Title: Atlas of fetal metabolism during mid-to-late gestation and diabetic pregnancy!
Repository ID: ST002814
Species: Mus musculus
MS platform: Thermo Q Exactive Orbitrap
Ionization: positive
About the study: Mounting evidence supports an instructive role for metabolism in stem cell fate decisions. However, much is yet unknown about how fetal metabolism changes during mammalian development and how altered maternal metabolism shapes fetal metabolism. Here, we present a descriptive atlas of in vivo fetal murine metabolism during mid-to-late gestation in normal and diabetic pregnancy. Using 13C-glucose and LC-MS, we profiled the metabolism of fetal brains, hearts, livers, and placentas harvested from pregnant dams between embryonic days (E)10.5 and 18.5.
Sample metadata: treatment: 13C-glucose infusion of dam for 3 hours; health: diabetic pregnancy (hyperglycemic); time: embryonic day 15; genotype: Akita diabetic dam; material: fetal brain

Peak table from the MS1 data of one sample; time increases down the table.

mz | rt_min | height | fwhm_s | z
240.1214 | 26.26 | 4.0e3 | 28 | -
240.1343 | 26.26 | 3.6e3 | 81 | -
324.1420 | 26.32 | 4.8e3 | 177 | -
211.0955 | 26.32 | 4.3e3 | 142 | -
212.1255 | 26.38 | 3.3e4 | 21 | -
212.1349 | 26.38 | 9.9e3 | 25 | -
224.0902 | 26.38 | 4.6e3 | 46 | -
199.1316 | 26.38 | 4.1e3 | 49 | -
139.0746 | 26.38 | 4.1e3 | 25 | -
213.1945 | 26.67 | 6.6e3 | 67 | -
174.1843 | 26.67 | 6.0e3 | 39 | -
180.1122 | 26.67 | 4.4e3 | 21 | -
230.1293 | 26.67 | 3.8e3 | 25 | -
158.1895 | 26.73 | 3.8e4 | 62 | -
200.2361 | 26.73 | 8.1e3 | 102 | -
214.2154 | 26.73 | 7.7e3 | 63 | -
214.2515 | 26.73 | 5.3e3 | 123 | -
298.2721 | 26.73 | 5.0e3 | 231 | -
207.0165 | 26.73 | 4.5e3 | 32 | -
212.0118 | 26.78 | 2.2e4 | 70 | -
433.0393 | 26.78 | 3.7e3 | 31 | -
239.1272 | 26.84 | 4.8e3 | 28 | -
331.1712 | 26.84 | 4.7e3 | 63 | -
383.2016 | 26.84 | 4.7e3 | 18 | -
161.1163 | 26.84 | 4.3e3 | 163 | -
280.1525 | 26.84 | 4.2e3 | 159 | -
212.1191 | 26.90 | 7.1e3 | 52 | -
194.1279 | 26.96 | 4.8e3 | 52 | -
113.0594 | 26.96 | 4.1e3 | 45 | -
240.1345 | 26.96 | 4.1e3 | 38 | -
186.2206 | 27.02 | 4.2e4 | 184 | 1
254.1482 | 27.02 | 4.9e3 | 77 | -
212.0096 | 27.07 | 1.2e4 | 31 | -
212.1348 | 27.07 | 1.0e4 | 56 | -
229.1253 | 27.07 | 5.3e3 | 202 | -
230.1164 | 27.07 | 4.2e3 | 49 | -
212.0898 | 27.13 | 7.6e4 | 21 | -
122.0960 | 27.13 | 4.5e3 | 14 | -
209.0589 | 27.13 | 4.5e3 | 38 | -
205.1424 | 27.13 | 4.4e3 | 35 | -
309.1787 | 27.13 | 4.4e3 | 63 | -
512.4130 | 27.13 | 4.0e3 | 31 | -
234.0636 | 27.13 | 4.0e3 | 24 | -
269.2093 | 27.13 | 4.0e3 | 31 | -
294.1314 | 27.30 | 4.2e3 | 35 | -
212.1148 | 27.36 | 9.6e3 | 101 | -
212.0671 | 27.42 | 8.3e3 | 59 | -
201.1474 | 27.42 | 5.0e3 | 28 | -
119.0851 | 27.42 | 4.5e3 | 24 | -
383.2016 | 27.48 | 4.8e3 | 31 | -
171.1048 | 27.65 | 7.2e3 | 74 | -
371.3131 | 27.65 | 5.4e3 | 266 | -
205.1172 | 27.65 | 4.5e3 | 18 | -
324.1419 | 27.65 | 4.3e3 | 25 | -
241.1432 | 27.65 | 4.0e3 | 56 | -
